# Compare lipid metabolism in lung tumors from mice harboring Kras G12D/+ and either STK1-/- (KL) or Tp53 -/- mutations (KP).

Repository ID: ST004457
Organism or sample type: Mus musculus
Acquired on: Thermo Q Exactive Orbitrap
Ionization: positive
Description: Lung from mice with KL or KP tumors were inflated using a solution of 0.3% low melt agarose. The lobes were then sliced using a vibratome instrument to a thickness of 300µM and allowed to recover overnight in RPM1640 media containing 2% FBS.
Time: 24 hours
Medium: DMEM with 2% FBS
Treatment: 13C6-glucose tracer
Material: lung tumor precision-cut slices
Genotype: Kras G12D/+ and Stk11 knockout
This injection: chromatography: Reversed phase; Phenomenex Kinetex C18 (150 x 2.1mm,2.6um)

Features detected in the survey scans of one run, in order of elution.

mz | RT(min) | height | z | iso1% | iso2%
1436.140 | 12.05 | 1.2e6 | - | - | -
801.641 | 12.05 | 1.2e6 | - | - | -
1426.117 | 12.05 | 8.3e5 | 1 | 134 | -
1465.170 | 12.06 | 3.8e6 | 1 | 89 | -
1476.098 | 12.06 | 2.8e6 | 1 | 130 | -
1440.099 | 12.06 | 2.7e6 | 1 | 86 | 44
1408.074 | 12.06 | 2.6e6 | 1 | 78 | 56
1503.107 | 12.06 | 2.2e6 | - | - | -
807.637 | 12.06 | 1.5e6 | - | - | -
799.636 | 12.06 | 1.2e6 | - | - | -
538.519 | 12.07 | 6.4e6 | 1 | 41 | -
1450.081 | 12.08 | 9.9e5 | 1 | 88 | -
1495.220 | 12.10 | 7.6e6 | 1 | 68 | -
754.635 | 12.10 | 6.0e6 | - | - | -
765.674 | 12.11 | 4.8e6 | - | - | -
1494.215 | 12.13 | 6.1e6 | - | - | -
1488.198 | 12.13 | 5.0e6 | 1 | 105 | -
769.581 | 12.13 | 1.5e6 | - | - | -
799.594 | 12.14 | 1.9e6 | - | - | -
1496.048 | 12.14 | 1.4e6 | - | - | -
756.643 | 12.15 | 6.7e6 | - | - | -
798.589 | 12.15 | 1.3e6 | - | - | -
1532.151 | 12.15 | 1.2e6 | 1 | 92 | -
692.521 | 12.16 | 3.4e6 | 1 | 56 | -
704.558 | 12.16 | 2.9e6 | - | - | -
767.679 | 12.16 | 2.9e6 | - | - | -
1507.150 | 12.16 | 2.8e6 | - | - | -
695.531 | 12.16 | 1.8e6 | - | - | -
770.510 | 12.16 | 9.9e5 | - | - | -
871.756 | 12.16 | 8.7e5 | - | - | -
1497.051 | 12.17 | 1.2e6 | - | - | -
1456.074 | 12.17 | 1.0e6 | - | - | -
704.576 | 12.17 | 8.9e5 | - | - | -
807.637 | 12.17 | 7.7e5 | - | - | -
835.603 | 12.17 | 5.2e6 | 1 | 24 | 40
947.779 | 12.17 | 3.5e6 | 1 | 55 | -
754.538 | 12.17 | 2.6e6 | 1 | 57 | -
775.595 | 12.17 | 2.5e6 | - | - | -
1490.095 | 12.17 | 1.7e6 | - | - | -
1507.092 | 12.17 | 9.7e5 | - | - | -
1472.049 | 12.18 | 5.7e6 | 1 | 97 | 72
816.589 | 12.18 | 3.5e6 | 1 | 52 | -
746.509 | 12.18 | 2.3e6 | - | - | -
714.619 | 12.18 | 2.2e6 | - | - | -
706.574 | 12.19 | 5.5e6 | 1 | 43 | -
757.622 | 12.19 | 4.6e6 | - | - | -
1434.089 | 12.19 | 3.2e6 | 1 | 65 | 38
754.556 | 12.19 | 2.1e6 | - | - | -
945.773 | 12.19 | 2.0e6 | 1 | 32 | -
717.527 | 12.19 | 2.0e6 | - | - | -
1535.163 | 12.19 | 1.7e6 | - | - | -
1424.048 | 12.19 | 1.4e6 | - | - | -
1560.172 | 12.19 | 1.4e6 | - | - | -
730.538 | 12.19 | 1.3e6 | - | - | -
1536.170 | 12.20 | 3.8e6 | 1 | 86 | 38
1551.155 | 12.20 | 1.8e6 | - | - | -
1498.059 | 12.20 | 1.5e6 | - | - | -
741.526 | 12.20 | 1.1e6 | - | - | -
1532.102 | 12.20 | 9.0e5 | - | - | -
1508.105 | 12.21 | 6.7e6 | 1 | 98 | -
583.508 | 12.21 | 3.6e6 | - | - | -
1425.052 | 12.21 | 2.0e6 | - | - | -
705.590 | 12.21 | 9.0e5 | - | - | -
1511.203 | 12.22 | 3.2e6 | - | - | -
758.625 | 12.22 | 2.0e6 | 1 | 45 | -
781.654 | 12.22 | 9.5e5 | - | - | -
1451.062 | 12.23 | 2.5e6 | 1 | 42 | -
553.568 | 12.23 | 2.3e6 | 1 | 34 | -
1500.171 | 12.24 | 4.4e6 | 1 | 44 | -
1537.220 | 12.24 | 3.4e6 | 1 | 55 | 56
1534.118 | 12.24 | 3.1e6 | 1 | 84 | -
1578.183 | 12.24 | 2.2e6 | - | - | -
571.578 | 12.24 | 1.7e6 | 1 | 39 | -
1566.147 | 12.24 | 1.6e6 | 1 | 99 | -
785.668 | 12.24 | 1.5e6 | 1 | 65 | 99
789.681 | 12.24 | 1.4e6 | - | - | -
769.613 | 12.24 | 5.2e6 | - | - | -
779.647 | 12.24 | 4.9e6 | 1 | 40 | -
798.541 | 12.24 | 1.2e6 | - | - | -
1455.111 | 12.24 | 7.4e5 | - | - | -
1533.205 | 12.25 | 2.9e6 | 1 | 105 | -
757.647 | 12.25 | 1.7e6 | - | - | -
1581.191 | 12.25 | 9.9e5 | - | - | -
823.604 | 12.25 | 9.9e5 | - | - | -
729.553 | 12.26 | 6.9e6 | 1 | 36 | -
770.617 | 12.26 | 4.7e6 | - | - | -
731.580 | 12.26 | 1.4e6 | - | - | -
1464.114 | 12.26 | 1.2e6 | - | - | -
1540.230 | 12.26 | 1.1e6 | - | - | -
1536.216 | 12.27 | 2.7e6 | - | - | -
1579.187 | 12.27 | 2.1e6 | - | - | -
1452.101 | 12.27 | 1.7e6 | - | - | -
715.621 | 12.27 | 1.2e6 | - | - | -
1512.174 | 12.27 | 1.1e6 | - | - | -
773.528 | 12.27 | 1.1e6 | - | - | -
609.524 | 12.27 | 9.9e5 | 1 | 55 | -
1478.116 | 12.28 | 7.0e6 | 1 | 110 | 56
577.519 | 12.28 | 2.6e6 | 1 | 45 | -
585.524 | 12.28 | 1.5e6 | 1 | 39 | -
780.553 | 12.28 | 1.4e6 | - | - | -
791.687 | 12.28 | 1.4e6 | 1 | 41 | -
1469.079 | 12.28 | 1.3e6 | 1 | 59 | -
1442.059 | 12.28 | 1.3e6 | 1 | 77 | 103
556.493 | 12.28 | 1.1e6 | - | - | -
692.522 | 12.28 | 7.9e5 | - | - | -
702.544 | 12.29 | 7.4e6 | 1 | 45 | -
785.578 | 12.29 | 3.3e6 | - | - | -
1476.074 | 12.29 | 1.8e6 | 1 | 75 | -
820.635 | 12.29 | 9.7e5 | - | - | -
821.638 | 12.29 | 8.7e5 | - | - | -
1508.163 | 12.30 | 7.3e6 | 1 | 95 | 36
1482.141 | 12.30 | 2.7e6 | 1 | 99 | -
1514.137 | 12.30 | 2.2e6 | - | - | -
730.575 | 12.30 | 1.9e6 | - | - | -
836.543 | 12.30 | 1.1e6 | - | - | -
745.607 | 12.31 | 2.2e6 | - | - | -
827.657 | 12.31 | 1.8e6 | - | - | -
1468.075 | 12.31 | 1.5e6 | - | - | -
728.604 | 12.31 | 1.2e6 | - | - | -
1499.121 | 12.31 | 1.1e6 | - | - | -
1562.191 | 12.31 | 1.1e6 | - | - | -
774.572 | 12.31 | 1.0e6 | - | - | -
688.527 | 12.31 | 9.6e5 | - | - | -
740.522 | 12.31 | 3.2e6 | 1 | 51 | -
757.555 | 12.31 | 2.1e6 | - | - | -
521.456 | 12.31 | 2.0e6 | 1 | 43 | -
1453.103 | 12.31 | 1.5e6 | - | - | -
860.805 | 12.31 | 1.1e6 | 1 | 69 | -
763.666 | 12.31 | 1.0e6 | - | - | -
645.488 | 12.31 | 9.1e5 | - | - | -
765.525 | 12.31 | 8.5e5 | - | - | -
1585.140 | 12.32 | 1.2e6 | - | - | -
1559.125 | 12.32 | 1.2e6 | - | - | -
1515.141 | 12.32 | 1.2e6 | - | - | -
1500.083 | 12.32 | 1.1e6 | 1 | 93 | -
754.636 | 12.32 | 8.9e5 | - | - | -
1564.214 | 12.33 | 2.2e6 | - | - | -
871.757 | 12.33 | 1.8e6 | - | - | -
857.586 | 12.33 | 1.7e6 | - | - | -
772.524 | 12.33 | 1.7e6 | - | - | -
840.619 | 12.33 | 1.6e6 | - | - | -
580.494 | 12.33 | 1.2e6 | - | - | -
524.466 | 12.33 | 1.1e6 | - | - | -
713.550 | 12.33 | 9.8e5 | - | - | -
745.622 | 12.34 | 2.2e6 | 1 | 54 | -
1628.199 | 12.34 | 2.1e6 | 1 | 113 | 81
1586.149 | 12.34 | 2.0e6 | 1 | 89 | 63
703.574 | 12.34 | 2.0e6 | 1 | 47 | -
764.522 | 12.34 | 1.7e6 | - | - | -
1545.106 | 12.34 | 1.4e6 | - | - | -
1551.195 | 12.34 | 1.3e6 | - | - | -
547.400 | 12.34 | 1.2e6 | - | - | -
1563.205 | 12.34 | 1.2e6 | - | - | -
535.378 | 12.34 | 1.1e6 | - | - | -
1638.230 | 12.34 | 1.0e6 | - | - | -
709.548 | 12.34 | 9.0e5 | - | - | -
1500.132 | 12.34 | 7.8e5 | - | - | -
849.651 | 12.34 | 7.2e5 | - | - | -
755.569 | 12.35 | 5.3e6 | 1 | 36 | -
1668.194 | 12.35 | 4.9e6 | 1 | 101 | 62
1552.127 | 12.35 | 3.8e6 | 1 | 112 | -
1602.188 | 12.35 | 9.8e5 | - | - | -
680.525 | 12.35 | 9.1e5 | - | - | -
732.590 | 12.36 | 4.3e6 | 1 | 46 | -
856.582 | 12.36 | 3.9e6 | - | - | -
798.600 | 12.36 | 3.0e6 | 1 | 58 | -
633.519 | 12.36 | 2.4e6 | 1 | 39 | -
1626.146 | 12.36 | 2.3e6 | 1 | 106 | 87
814.535 | 12.36 | 1.9e6 | 1 | 52 | -
1537.139 | 12.36 | 1.9e6 | - | - | -
1560.136 | 12.36 | 1.7e6 | - | - | -
822.600 | 12.36 | 1.6e6 | - | - | -
800.558 | 12.36 | 1.3e6 | 1 | 62 | -
1542.089 | 12.36 | 9.0e5 | 1 | 130 | 96
813.769 | 12.36 | 7.2e5 | - | - | -
630.509 | 12.37 | 3.5e6 | 1 | 42 | -
861.668 | 12.37 | 2.4e6 | - | - | -
1526.113 | 12.37 | 2.3e6 | 1 | 119 | -
651.535 | 12.37 | 2.1e6 | 1 | 61 | -
804.591 | 12.37 | 2.0e6 | 1 | 68 | -
1604.200 | 12.37 | 1.9e6 | 1 | 122 | 65
1580.198 | 12.37 | 1.9e6 | 1 | 102 | -
1584.099 | 12.37 | 1.2e6 | 1 | 148 | 71
911.826 | 12.37 | 1.0e6 | - | - | -
1541.135 | 12.37 | 9.9e5 | - | - | -
721.594 | 12.37 | 8.7e5 | - | - | -
842.633 | 12.37 | 6.9e5 | 1 | 69 | -
731.692 | 12.38 | 2.0e6 | - | - | -
1592.162 | 12.38 | 1.5e6 | 1 | 124 | -
776.616 | 12.38 | 1.4e6 | - | - | -
1517.079 | 12.38 | 1.0e6 | - | - | -
720.555 | 12.38 | 9.5e5 | - | - | -
1614.229 | 12.38 | 9.1e5 | - | - | -
934.822 | 12.38 | 7.1e5 | - | - | -
611.540 | 12.38 | 7.0e5 | - | - | -
1602.146 | 12.38 | 5.7e6 | 1 | 85 | 57
762.543 | 12.38 | 5.6e6 | 1 | 56 | -
1561.140 | 12.38 | 1.8e6 | 1 | 102 | 77
778.564 | 12.38 | 1.6e6 | - | - | -
826.654 | 12.38 | 1.3e6 | - | - | -
